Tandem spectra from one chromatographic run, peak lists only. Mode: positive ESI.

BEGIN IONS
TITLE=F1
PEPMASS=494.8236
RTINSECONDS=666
226.9509 50
358.9473 9
437.2456 10
455.3124 100
456.3201 12
491.5319 27
492.2999 11
492.5309 10
492.5751 9
493.2793 10
END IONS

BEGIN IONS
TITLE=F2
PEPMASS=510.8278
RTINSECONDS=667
254.2822 24
282.3140 14
441.2932 17
442.3040 12
469.3311 14
471.1033 13
507.3259 16
508.3285 16
508.5813 100
509.2773 11
END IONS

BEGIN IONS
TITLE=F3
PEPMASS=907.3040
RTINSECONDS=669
158.9625 14
226.9508 100
362.9245 23
430.9150 16
498.8851 16
702.8654 14
770.8331 14
903.5632 18
904.5572 15
904.5956 18
END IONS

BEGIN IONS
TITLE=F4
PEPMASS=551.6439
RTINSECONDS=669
129.9889 6
195.0078 6
226.9564 6
253.0437 7
254.2858 6
480.5282 8
481.2629 7
497.2771 100
498.2778 37
538.2876 9
END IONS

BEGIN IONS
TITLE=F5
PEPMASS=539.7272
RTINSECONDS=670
128.9544 9
167.0149 10
184.8882 9
226.9466 11
261.1440 100
262.1531 24
263.0915 10
442.2260 10
536.5760 28
537.5858 18
END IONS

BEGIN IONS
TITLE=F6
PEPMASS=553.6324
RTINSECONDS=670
254.2815 6
282.3147 7
383.0076 4
441.2178 10
497.2794 100
498.2827 25
499.2771 8
550.6275 10
551.3519 19
551.6379 8
END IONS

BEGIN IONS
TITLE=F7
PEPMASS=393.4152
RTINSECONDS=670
158.9646 48
217.0190 53
226.9603 81
239.1443 45
259.9129 62
270.0000 49
316.1867 48
322.2528 100
330.8066 44
391.2052 50
END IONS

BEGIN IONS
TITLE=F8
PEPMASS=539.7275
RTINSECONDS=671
158.9637 7
261.1440 100
262.1482 21
265.9625 16
289.1785 15
336.9299 8
469.3291 12
536.5776 30
537.3405 7
537.5730 29
END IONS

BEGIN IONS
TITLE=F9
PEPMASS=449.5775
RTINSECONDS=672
171.0801 38
187.0754 100
197.0950 39
207.1138 27
221.0920 45
224.0830 40
226.0930 33
243.9452 47
367.2632 29
447.2884 31
END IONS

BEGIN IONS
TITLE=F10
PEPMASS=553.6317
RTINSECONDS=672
127.0320 9
158.9637 13
254.2906 10
441.2069 22
494.5534 8
497.2764 100
498.2811 47
550.6257 17
551.3535 40
551.6279 33
END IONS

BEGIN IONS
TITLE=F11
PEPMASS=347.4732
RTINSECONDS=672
51.0815 56
192.0792 74
215.1149 55
345.1481 86
345.2229 64
345.2471 100
END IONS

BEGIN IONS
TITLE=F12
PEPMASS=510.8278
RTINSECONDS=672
254.2864 15
282.3136 26
441.2941 23
469.3255 42
470.3302 20
471.0971 38
473.1034 17
507.3270 18
508.3339 17
508.5824 100
END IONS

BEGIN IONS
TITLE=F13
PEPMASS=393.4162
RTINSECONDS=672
92.9098 74
149.0230 69
158.9664 65
226.9479 100
226.9719 63
320.2889 58
325.0684 78
337.1943 58
354.9691 68
391.3020 72
END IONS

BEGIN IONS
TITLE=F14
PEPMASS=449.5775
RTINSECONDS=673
187.0748 100
193.0989 24
199.0729 23
211.1105 27
221.0947 34
223.1134 25
226.9523 60
239.1060 24
241.1226 27
253.1226 60
END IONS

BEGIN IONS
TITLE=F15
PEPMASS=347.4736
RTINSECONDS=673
198.9865 75
212.0069 68
213.0162 79
279.1274 79
282.9997 100
304.1443 63
318.9977 59
345.0982 79
345.1501 98
345.2285 62
END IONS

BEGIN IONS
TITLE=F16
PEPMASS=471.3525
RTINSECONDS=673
172.1148 54
200.9548 25
265.9645 25
268.0286 18
314.3457 19
330.1731 24
427.2715 20
469.2743 19
469.3256 100
469.3885 35
END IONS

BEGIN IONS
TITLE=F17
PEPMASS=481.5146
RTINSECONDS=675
86.1143 15
157.1380 12
257.0724 13
270.9062 13
317.2523 12
441.2963 100
442.2939 58
443.3033 22
464.3473 14
478.3326 13
END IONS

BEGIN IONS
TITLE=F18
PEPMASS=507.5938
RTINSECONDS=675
240.2685 71
254.2786 52
256.2600 61
371.1609 85
425.2184 61
441.3007 84
442.2997 94
469.3231 100
473.1687 56
505.5381 74
END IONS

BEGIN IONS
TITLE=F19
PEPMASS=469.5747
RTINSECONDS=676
116.0518 48
172.1151 70
173.1274 45
265.9658 100
286.0417 42
336.9247 44
427.2795 33
466.3274 51
466.5352 44
467.5395 59
END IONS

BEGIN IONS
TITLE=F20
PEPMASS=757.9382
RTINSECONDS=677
182.1071 31
226.9496 100
227.9583 32
232.1388 31
265.9585 41
362.9305 51
388.8626 35
712.3854 34
755.4481 65
755.5700 44
END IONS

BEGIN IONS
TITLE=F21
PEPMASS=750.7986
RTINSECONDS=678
226.9499 11
227.1951 10
321.2383 30
694.3360 9
709.3821 100
710.3850 64
711.3809 41
712.3797 24
747.8469 10
748.8572 8
END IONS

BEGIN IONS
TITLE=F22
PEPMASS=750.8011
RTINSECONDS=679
158.9661 9
226.9505 19
321.2389 21
683.4478 13
693.3630 18
709.3835 100
710.3865 48
711.3871 40
712.3890 41
747.5223 8
END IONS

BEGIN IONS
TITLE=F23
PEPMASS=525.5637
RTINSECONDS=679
122.0942 38
184.8931 34
188.1023 33
229.0842 35
297.1921 36
372.1871 39
483.0216 35
522.5941 87
523.3630 45
523.6009 100
END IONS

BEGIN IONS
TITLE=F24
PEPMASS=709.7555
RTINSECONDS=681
226.9497 100
371.1574 58
430.9097 52
437.9057 51
551.3326 58
663.4668 51
668.6063 52
688.4750 51
707.4625 68
707.8510 51
END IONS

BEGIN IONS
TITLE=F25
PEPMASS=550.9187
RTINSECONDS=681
150.1252 61
226.2741 32
226.9493 48
298.3450 34
354.8380 34
481.2654 56
482.2693 37
492.5427 44
508.5450 100
509.5475 53
END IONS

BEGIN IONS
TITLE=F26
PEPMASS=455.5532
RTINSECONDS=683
303.0587 30
409.2391 28
413.2617 34
417.3117 30
452.5219 100
452.7963 53
453.2738 37
453.3448 35
453.5215 82
453.7705 28
END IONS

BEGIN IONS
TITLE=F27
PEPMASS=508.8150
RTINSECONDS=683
254.2815 48
256.2639 44
282.3119 34
284.2988 36
286.3074 40
439.1422 31
441.2999 28
469.3222 100
471.1156 29
506.3836 47
END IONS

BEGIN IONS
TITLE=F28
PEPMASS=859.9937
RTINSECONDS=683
226.9538 55
311.9336 26
362.9337 18
436.9520 18
441.2936 100
447.9058 19
567.3816 18
602.4149 19
770.8524 24
778.8151 19
END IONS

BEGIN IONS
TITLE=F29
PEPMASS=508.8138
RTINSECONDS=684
256.2625 56
257.2658 83
284.2902 100
439.1450 51
441.2954 80
442.2863 49
469.3221 65
471.1023 53
505.5560 47
506.3301 44
END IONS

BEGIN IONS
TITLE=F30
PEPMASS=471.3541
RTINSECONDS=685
116.0504 29
161.0998 15
172.1159 64
265.9614 37
269.9462 15
358.0782 13
427.2881 15
456.2905 15
469.2859 22
469.3277 100
END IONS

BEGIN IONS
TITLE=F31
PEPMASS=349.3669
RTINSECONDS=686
135.0033 56
197.2051 47
229.2579 65
293.0943 71
295.8870 48
331.2612 52
334.2770 49
347.0921 63
347.1653 100
347.2678 40
END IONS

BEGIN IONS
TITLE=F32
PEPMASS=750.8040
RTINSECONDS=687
693.3502 4
695.3448 4
709.3824 100
710.3862 39
711.3817 45
712.3837 20
713.3865 3
END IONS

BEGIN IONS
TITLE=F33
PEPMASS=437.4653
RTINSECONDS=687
232.9865 62
237.1022 51
243.9393 91
252.8829 62
265.1019 66
352.4023 58
353.0711 67
371.1568 100
373.1575 53
435.2262 85
END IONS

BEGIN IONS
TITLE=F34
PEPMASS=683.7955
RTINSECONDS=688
158.9638 55
226.9453 100
237.1114 35
271.1546 34
437.7805 41
482.2557 33
570.3956 32
613.3325 39
681.4410 43
681.5114 37
END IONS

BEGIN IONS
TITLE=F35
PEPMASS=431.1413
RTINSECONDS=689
135.1192 7
158.9642 28
223.9904 7
226.9516 100
227.9578 11
294.9355 9
297.1794 7
311.2933 7
428.2798 9
429.3222 25
END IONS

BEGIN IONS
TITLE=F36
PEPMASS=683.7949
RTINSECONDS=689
160.0566 59
226.9473 66
250.1684 61
266.9743 55
331.2331 56
347.0559 65
553.8961 53
613.3362 100
681.4242 68
681.4821 77
END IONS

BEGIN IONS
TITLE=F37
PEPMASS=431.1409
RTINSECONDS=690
158.9614 25
226.9500 100
227.9540 12
228.9550 8
362.1981 5
362.9286 5
429.1727 6
429.2260 5
429.2762 7
429.3226 16
END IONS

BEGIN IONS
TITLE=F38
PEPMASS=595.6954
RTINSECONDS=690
149.0617 29
158.9648 48
226.9489 100
252.8848 55
266.9741 29
277.2092 31
289.1740 33
319.1826 43
320.8655 30
526.2877 41
END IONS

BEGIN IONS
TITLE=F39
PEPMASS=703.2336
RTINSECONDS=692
158.9634 19
226.9518 66
362.9238 44
430.9110 100
498.8997 23
566.8863 27
699.4954 26
699.9861 14
700.0417 15
701.5039 15
END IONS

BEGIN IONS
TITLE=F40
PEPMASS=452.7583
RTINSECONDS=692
156.1364 79
175.0321 70
209.0877 64
317.9635 63
365.1947 71
389.2629 73
425.7663 70
450.0692 69
450.2971 64
451.2074 100
END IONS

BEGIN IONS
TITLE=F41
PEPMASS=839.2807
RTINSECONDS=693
158.9637 17
226.9515 100
266.9570 17
294.9416 16
362.9269 25
430.9157 19
566.8887 24
702.8626 28
771.4808 17
835.5825 14
END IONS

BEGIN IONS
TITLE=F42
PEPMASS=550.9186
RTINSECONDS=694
129.9904 11
175.0714 11
245.0677 11
284.3020 11
299.3474 15
337.1673 11
481.2582 20
508.5427 100
509.5446 25
548.4182 11
END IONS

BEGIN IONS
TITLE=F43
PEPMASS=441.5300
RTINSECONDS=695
226.9478 28
337.0591 30
371.1627 82
372.1634 41
430.9971 32
438.5002 100
439.2340 49
439.2665 65
439.4056 30
439.5009 83
END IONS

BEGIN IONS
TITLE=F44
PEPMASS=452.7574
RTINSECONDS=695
141.1208 68
158.9686 100
188.0392 76
230.2476 95
252.8755 70
283.1771 83
320.8837 85
389.1598 71
412.2598 79
414.2873 71
END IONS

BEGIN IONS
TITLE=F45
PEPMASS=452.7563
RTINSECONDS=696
187.0370 83
216.9253 78
228.9639 90
329.1732 78
330.1557 91
386.1484 98
419.2502 85
450.2079 83
450.4346 86
451.2190 100
END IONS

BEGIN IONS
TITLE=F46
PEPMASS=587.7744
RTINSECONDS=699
95.0833 15
173.0741 29
226.9542 23
279.1916 100
281.1778 17
346.2489 15
544.5466 24
546.4564 15
569.4607 19
585.3901 18
END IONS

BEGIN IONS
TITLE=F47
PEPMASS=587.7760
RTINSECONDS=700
279.1920 100
280.1965 20
317.2450 8
500.4162 17
518.4306 8
529.4236 11
555.4378 23
556.4391 8
570.4624 11
585.4390 9
END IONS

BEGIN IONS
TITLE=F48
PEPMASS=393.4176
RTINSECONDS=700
204.0877 53
226.9494 100
230.2440 56
262.8613 51
267.1330 58
323.1142 54
325.1307 51
354.0992 56
362.1901 67
391.1917 54
END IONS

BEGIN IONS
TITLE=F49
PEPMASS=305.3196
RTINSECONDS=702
113.0590 53
135.0083 79
212.2300 58
263.0330 54
303.1294 98
303.1892 100
END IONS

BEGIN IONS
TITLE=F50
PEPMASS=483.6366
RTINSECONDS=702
205.0833 100
206.0885 39
254.2841 14
343.2233 14
441.2990 46
442.2965 17
443.3031 18
462.5222 15
481.2646 87
481.5586 16
END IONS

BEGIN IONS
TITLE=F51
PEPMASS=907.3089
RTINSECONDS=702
226.9504 100
362.9260 27
430.9171 30
494.5697 33
566.8875 26
634.8732 41
636.8762 18
770.8547 24
903.5659 38
904.5753 29
END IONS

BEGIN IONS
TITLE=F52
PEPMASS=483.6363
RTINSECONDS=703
205.0830 100
206.0869 14
243.9375 8
354.8978 5
441.2954 26
442.2946 11
443.2966 5
463.2882 5
481.2611 37
481.5551 6
END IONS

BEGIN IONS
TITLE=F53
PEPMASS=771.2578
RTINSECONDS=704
137.1060 11
226.9499 100
294.9376 12
362.9290 18
430.9156 25
498.9045 12
566.8931 21
605.9044 9
634.8790 33
702.8572 18
END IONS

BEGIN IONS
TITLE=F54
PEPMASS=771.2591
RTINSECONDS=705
158.9623 45
226.9514 100
294.9412 22
362.9245 97
430.9113 79
498.9000 84
566.8876 69
634.8725 42
635.8925 24
702.8699 30
END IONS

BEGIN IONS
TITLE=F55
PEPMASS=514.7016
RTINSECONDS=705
105.0714 27
158.9653 38
172.9829 29
226.9506 100
243.9373 40
265.9511 29
474.1063 33
511.5693 57
512.3527 30
512.5642 42
END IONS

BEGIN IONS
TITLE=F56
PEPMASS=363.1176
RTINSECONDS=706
129.9888 9
158.9636 86
172.1103 8
226.9514 100
227.1190 9
305.9966 9
360.2327 8
361.1477 16
361.2370 12
361.2512 8
END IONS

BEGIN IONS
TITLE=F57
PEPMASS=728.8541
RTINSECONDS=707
200.9588 41
226.9529 34
402.2833 35
612.5225 37
667.6401 35
685.4387 100
686.4400 81
724.7652 45
725.5092 59
726.5017 57
END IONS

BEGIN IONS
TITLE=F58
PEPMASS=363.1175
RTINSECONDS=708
90.9736 7
134.8605 7
158.9635 75
226.9520 100
231.0758 8
238.2558 10
268.2993 7
305.1635 8
353.0006 7
361.2402 7
END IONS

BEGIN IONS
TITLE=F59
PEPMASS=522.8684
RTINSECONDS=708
185.0450 39
240.2746 40
354.3588 40
437.2319 55
444.6597 45
455.3102 64
519.5494 49
520.3297 59
521.2410 43
521.3162 100
END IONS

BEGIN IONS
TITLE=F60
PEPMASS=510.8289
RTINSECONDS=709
232.9821 8
256.2614 14
289.2189 10
441.2972 24
469.3286 11
471.1029 17
492.5670 9
508.3092 15
508.5419 100
508.5762 53
END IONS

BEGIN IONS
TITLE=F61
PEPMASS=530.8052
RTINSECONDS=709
90.9737 28
158.9654 41
169.1039 31
214.0835 38
226.9502 100
243.9398 40
328.8843 35
329.9026 34
396.8552 33
442.3514 36
END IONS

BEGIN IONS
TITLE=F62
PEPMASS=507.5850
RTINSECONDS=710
254.2832 69
256.2617 100
282.3145 73
283.1943 60
284.2964 69
371.1631 62
437.2274 84
439.1545 55
469.3222 81
505.5488 55
END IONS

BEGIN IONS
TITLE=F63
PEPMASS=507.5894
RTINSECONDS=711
256.2561 78
282.3173 100
300.9648 95
368.9628 80
376.0510 63
437.2344 92
439.1573 74
441.2931 96
469.3279 100
505.5370 89
END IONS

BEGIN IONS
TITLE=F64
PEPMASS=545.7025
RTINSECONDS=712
135.0064 79
158.9617 47
175.9557 41
243.9496 41
277.1409 52
279.1946 54
419.1123 40
424.3705 47
446.9502 43
481.2537 100
END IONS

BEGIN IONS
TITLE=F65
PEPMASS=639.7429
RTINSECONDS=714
158.9628 92
177.1136 61
226.9590 100
283.2587 88
284.2666 72
362.9279 65
431.9082 97
636.5475 67
637.3953 65
637.4790 97
END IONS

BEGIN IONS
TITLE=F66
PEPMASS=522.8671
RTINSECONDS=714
226.9519 33
249.1824 37
270.3126 25
281.2866 24
313.2165 100
320.8708 30
455.3172 31
488.3237 71
519.5559 26
520.5798 23
END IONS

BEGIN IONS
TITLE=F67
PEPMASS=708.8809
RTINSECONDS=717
226.9534 46
371.1642 33
439.2006 44
495.2671 100
496.2706 56
551.3316 53
552.3284 25
607.3898 69
663.4536 85
664.4549 43
END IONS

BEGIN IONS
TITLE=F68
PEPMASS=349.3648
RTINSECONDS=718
165.0746 49
257.9288 52
309.2043 52
347.1333 35
347.1859 94
347.2191 44
347.2511 100
END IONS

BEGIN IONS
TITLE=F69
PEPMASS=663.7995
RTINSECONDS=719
383.1395 34
439.2027 53
440.2077 20
495.2656 100
496.2702 51
551.3319 18
552.3300 16
607.3908 42
616.4929 15
661.4889 14
END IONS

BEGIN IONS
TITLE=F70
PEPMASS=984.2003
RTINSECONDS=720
158.9618 6
226.9493 14
321.2390 97
322.2421 17
324.2205 5
685.4355 100
686.4396 59
687.4390 16
688.4337 8
932.7661 5
END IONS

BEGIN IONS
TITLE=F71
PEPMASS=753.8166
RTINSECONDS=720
94.0618 7
226.9536 13
261.1819 6
430.9128 6
619.5163 6
685.4340 100
686.4369 66
687.4398 10
709.3828 9
749.5151 6
END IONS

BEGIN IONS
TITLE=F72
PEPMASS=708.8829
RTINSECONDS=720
439.2039 14
495.2663 59
496.2707 21
551.3296 32
552.3316 14
607.3910 12
608.3943 5
663.4546 100
664.4587 37
665.4623 10
END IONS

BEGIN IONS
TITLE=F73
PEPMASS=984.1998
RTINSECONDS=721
226.9498 4
270.9758 3
319.1448 3
321.2394 100
322.2426 18
323.2422 5
685.4361 89
686.4377 48
687.4473 10
688.4341 3
END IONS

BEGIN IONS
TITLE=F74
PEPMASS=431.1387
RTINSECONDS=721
90.9740 7
158.9611 30
202.9131 8
226.9495 100
227.9508 8
311.2909 9
312.3292 10
362.9255 15
415.2888 8
429.3217 19
END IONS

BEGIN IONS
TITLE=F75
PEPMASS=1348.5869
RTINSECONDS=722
685.4347 100
686.4387 36
687.4413 14
END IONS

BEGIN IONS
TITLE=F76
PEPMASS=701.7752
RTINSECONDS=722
158.9644 37
226.9503 100
430.9131 85
498.8949 30
566.8831 23
635.5082 18
685.4349 17
686.4366 19
699.4020 24
699.5020 16
END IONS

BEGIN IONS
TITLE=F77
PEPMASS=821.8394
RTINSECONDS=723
157.0812 5
158.1559 5
160.1112 5
162.1280 6
163.1315 5
164.1413 5
226.9479 6
685.4351 100
686.4388 54
687.4432 16
END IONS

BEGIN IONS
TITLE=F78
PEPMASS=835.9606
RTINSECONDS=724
158.9617 11
173.0778 100
174.0831 17
175.1222 15
176.1417 9
226.9507 28
430.9153 13
566.8933 15
634.8820 9
685.4321 16
END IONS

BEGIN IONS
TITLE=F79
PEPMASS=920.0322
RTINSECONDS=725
226.9513 14
257.0978 100
258.1021 14
259.0791 13
259.1086 8
261.1298 30
447.9096 7
651.8511 10
685.4340 15
686.4408 8
END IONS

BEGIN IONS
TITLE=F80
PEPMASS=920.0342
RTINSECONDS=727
227.0044 33
257.1616 100
257.1956 22
258.1655 16
261.1932 26
448.0128 17
531.3713 12
591.4024 34
659.4457 13
685.6123 11
END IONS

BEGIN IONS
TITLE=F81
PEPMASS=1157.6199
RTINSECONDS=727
227.0060 13
363.0195 9
431.0211 9
494.6841 100
494.7542 6
495.6873 42
496.6914 11
497.5045 8
499.0160 8
685.6208 6
END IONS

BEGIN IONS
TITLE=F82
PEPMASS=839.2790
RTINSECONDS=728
158.9993 26
173.1190 44
227.0067 100
431.0216 33
567.0269 29
635.0387 30
771.0374 17
771.6721 18
835.8017 17
837.7761 17
END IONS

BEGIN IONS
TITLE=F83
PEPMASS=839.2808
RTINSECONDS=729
173.1178 17
227.0071 100
363.0096 21
431.0174 12
567.0281 26
635.0283 22
703.0363 26
704.0378 14
771.0406 23
771.6792 15
END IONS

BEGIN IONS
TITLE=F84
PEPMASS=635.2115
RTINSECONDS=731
159.0390 54
227.0604 100
295.0818 13
310.3647 13
339.3545 18
357.3669 14
363.1014 59
431.1199 52
598.6737 13
631.9555 13
END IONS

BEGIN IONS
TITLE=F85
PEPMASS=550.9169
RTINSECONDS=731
107.0984 43
227.0576 72
230.2230 44
368.0856 39
464.7379 56
481.4985 100
492.7863 63
503.5866 42
507.5464 39
548.6445 50
END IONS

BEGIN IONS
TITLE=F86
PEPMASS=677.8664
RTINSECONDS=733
187.2017 54
227.0593 67
338.3120 54
407.1520 63
495.5028 100
597.0391 55
607.6937 67
611.7221 65
614.6324 54
675.8174 83
END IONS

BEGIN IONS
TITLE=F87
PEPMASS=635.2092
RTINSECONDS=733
159.0380 23
227.0594 100
357.3747 20
357.4057 12
363.1010 52
364.1027 15
431.1203 48
461.4241 11
499.1425 23
513.5268 10
END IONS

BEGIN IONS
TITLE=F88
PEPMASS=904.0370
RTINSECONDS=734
227.0050 48
460.3351 44
492.3703 69
519.3624 72
520.3737 100
521.3734 48
593.4233 30
606.4294 72
607.4308 30
886.7695 26
END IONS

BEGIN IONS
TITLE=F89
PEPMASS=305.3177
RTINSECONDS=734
139.1180 39
168.1476 42
239.0947 45
239.2085 39
243.1452 41
303.1766 41
303.2146 100
303.2636 80
END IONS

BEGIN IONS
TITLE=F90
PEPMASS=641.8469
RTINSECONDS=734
130.0182 11
198.0203 15
227.0045 25
283.3305 12
301.0424 16
310.3783 12
312.3777 11
359.2976 13
509.4757 12
639.5589 100
END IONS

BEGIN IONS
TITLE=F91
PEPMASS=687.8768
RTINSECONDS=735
289.1772 27
329.2086 56
330.2104 13
357.2396 26
358.2441 11
359.2555 20
641.5119 100
642.5140 40
643.5140 12
685.4333 40
END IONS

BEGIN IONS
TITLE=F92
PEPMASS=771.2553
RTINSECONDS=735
108.0772 15
158.9611 10
226.9503 100
294.9364 14
362.9251 27
430.9103 37
498.9006 16
566.8843 16
634.8703 25
751.8024 9
END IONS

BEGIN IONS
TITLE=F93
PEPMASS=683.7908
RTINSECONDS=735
226.9482 6
287.1679 5
289.1775 33
329.2076 60
330.2133 5
357.2423 31
358.2437 9
359.2552 14
641.5118 100
642.5151 25
END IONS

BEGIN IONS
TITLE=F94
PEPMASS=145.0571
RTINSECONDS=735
88.8704 5
103.9540 84
105.9526 36
121.9655 86
121.9956 8
123.9643 20
131.9607 100
132.9615 8
133.8876 5
133.9580 20
END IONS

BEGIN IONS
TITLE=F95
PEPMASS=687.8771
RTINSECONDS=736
289.1767 32
329.2080 36
330.2113 9
357.2390 32
358.2475 15
359.2531 18
641.5098 100
642.5134 36
643.5201 9
685.4361 33
END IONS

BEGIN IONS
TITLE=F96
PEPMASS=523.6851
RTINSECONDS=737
163.1197 12
245.1143 100
246.1130 17
270.3157 18
455.3144 14
456.3104 26
465.5220 13
520.5649 14
521.4751 14
521.5862 27
END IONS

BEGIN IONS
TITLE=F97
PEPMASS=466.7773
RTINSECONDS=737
158.9654 100
243.9403 65
265.9067 37
265.9630 56
270.3273 39
318.1606 51
399.1498 46
427.2850 40
463.7765 46
464.2803 68
END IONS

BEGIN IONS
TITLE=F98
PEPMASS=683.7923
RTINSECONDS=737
226.9484 9
275.2006 5
289.1758 26
329.2051 45
330.2127 8
357.2419 24
358.2415 9
359.2536 15
641.5104 100
642.5122 34
END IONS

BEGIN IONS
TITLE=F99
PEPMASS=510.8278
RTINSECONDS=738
226.9519 33
233.1131 57
282.3105 45
430.9097 29
441.2975 50
466.4883 32
471.1087 31
492.5473 31
508.3325 57
508.5796 100
END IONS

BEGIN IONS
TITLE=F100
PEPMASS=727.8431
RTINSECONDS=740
136.1115 9
158.9644 13
226.9507 9
294.9432 7
429.1193 7
525.8350 7
685.4365 100
686.4401 59
687.4474 23
725.1881 8
END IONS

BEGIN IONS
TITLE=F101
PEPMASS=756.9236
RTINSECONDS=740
226.9503 47
280.9931 21
294.9352 31
321.2377 26
357.2383 29
375.2512 22
641.5156 100
642.5123 49
643.5357 22
685.4385 37
END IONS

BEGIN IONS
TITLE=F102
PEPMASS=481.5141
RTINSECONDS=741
122.0944 27
153.1241 28
254.2913 65
277.9959 31
420.2206 30
441.2990 100
442.3020 32
479.2534 39
479.3128 30
479.5290 28
END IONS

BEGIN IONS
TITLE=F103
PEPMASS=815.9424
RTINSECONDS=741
150.1269 100
151.1302 17
153.0896 14
226.9511 36
297.1871 13
362.9260 16
379.9085 19
430.9115 13
474.9311 13
813.7123 13
END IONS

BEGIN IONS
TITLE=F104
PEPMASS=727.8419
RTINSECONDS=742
136.1089 9
226.9509 10
243.9464 11
262.1117 9
300.9614 9
685.4334 100
685.5402 9
686.4390 64
687.4400 46
725.4113 11
END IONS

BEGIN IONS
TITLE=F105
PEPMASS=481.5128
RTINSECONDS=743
150.1284 27
201.0359 22
244.1304 26
284.3013 23
298.3414 27
343.1293 39
411.0754 28
441.2993 100
442.2976 46
478.3563 27
END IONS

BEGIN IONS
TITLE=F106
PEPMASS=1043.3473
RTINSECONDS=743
226.9508 100
227.9533 12
270.9761 14
282.9544 12
294.9425 20
362.9233 76
430.9116 57
634.8688 12
906.8341 19
941.3486 12
END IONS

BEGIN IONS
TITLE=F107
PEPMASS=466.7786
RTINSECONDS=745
214.2575 41
218.0699 38
226.9485 100
242.2870 97
254.2895 36
265.9575 90
362.9234 35
427.2772 38
455.0198 39
464.3036 51
END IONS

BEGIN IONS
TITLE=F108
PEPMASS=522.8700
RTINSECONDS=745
270.3110 100
449.3931 68
455.3200 80
461.2155 63
463.2472 67
474.9284 66
503.3140 64
520.5771 91
520.8624 64
521.3434 95
END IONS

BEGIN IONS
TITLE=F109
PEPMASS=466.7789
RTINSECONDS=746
172.1134 57
175.0333 43
226.9486 90
242.2825 71
265.9631 100
294.9384 57
463.7797 95
464.2820 97
464.2897 70
464.5255 44
END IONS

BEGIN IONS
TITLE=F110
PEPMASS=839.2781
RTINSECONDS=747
158.9638 32
226.9510 100
294.9345 13
362.9276 29
430.9186 34
498.9057 23
566.8906 40
634.8823 17
702.8625 38
836.5931 14
END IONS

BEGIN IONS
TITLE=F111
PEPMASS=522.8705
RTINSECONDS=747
186.8931 57
226.9580 62
228.2063 56
245.1786 60
256.2666 55
270.2767 89
270.3144 62
315.2328 100
417.2490 65
457.3058 68
END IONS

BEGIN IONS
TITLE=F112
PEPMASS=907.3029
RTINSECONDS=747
158.9622 25
226.9507 100
362.9232 51
430.9136 20
494.5612 36
702.8682 26
770.8462 23
903.5671 22
904.5602 22
905.5536 18
END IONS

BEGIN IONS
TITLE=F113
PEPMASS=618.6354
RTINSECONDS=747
315.0560 82
316.0628 29
317.0557 40
333.0670 100
521.2245 74
522.2268 27
523.2217 28
577.2859 86
578.2864 34
579.2843 50
END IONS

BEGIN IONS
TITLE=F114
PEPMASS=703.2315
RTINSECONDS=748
122.0954 14
158.9641 47
226.9496 92
325.0028 10
362.9243 33
430.9129 100
495.2682 10
498.9006 27
499.9004 13
566.8860 29
END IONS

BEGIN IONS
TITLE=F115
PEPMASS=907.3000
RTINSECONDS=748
226.9497 100
294.9433 32
362.9241 44
430.9176 50
494.5609 35
566.8922 36
634.8784 33
702.8648 33
770.8475 30
904.5588 29
END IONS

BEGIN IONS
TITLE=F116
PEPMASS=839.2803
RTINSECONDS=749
158.9626 14
226.9491 100
362.9232 24
430.9123 22
498.8979 28
566.8890 30
634.8758 21
702.8610 31
836.5721 9
837.1865 9
END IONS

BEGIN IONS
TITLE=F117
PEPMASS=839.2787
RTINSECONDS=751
158.9643 24
226.9509 100
362.9228 22
430.9128 43
498.8990 13
566.8877 59
634.8770 27
702.8608 41
770.8489 17
836.5762 13
END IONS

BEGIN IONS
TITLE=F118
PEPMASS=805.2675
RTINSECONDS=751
158.9606 22
226.9500 100
362.9279 54
404.9214 13
430.9137 31
494.5762 14
498.9008 24
566.8788 22
634.3391 16
634.8774 13
END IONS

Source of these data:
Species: Cyanobacteria
Mass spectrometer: maXis
Study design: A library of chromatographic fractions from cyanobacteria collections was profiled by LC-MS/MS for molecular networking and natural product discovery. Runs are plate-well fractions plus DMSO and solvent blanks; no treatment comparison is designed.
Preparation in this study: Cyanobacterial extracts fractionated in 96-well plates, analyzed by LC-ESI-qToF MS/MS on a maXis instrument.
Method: LC-ESI-qToF MS/MS, maXis
Title: Cyanobacteria
Repository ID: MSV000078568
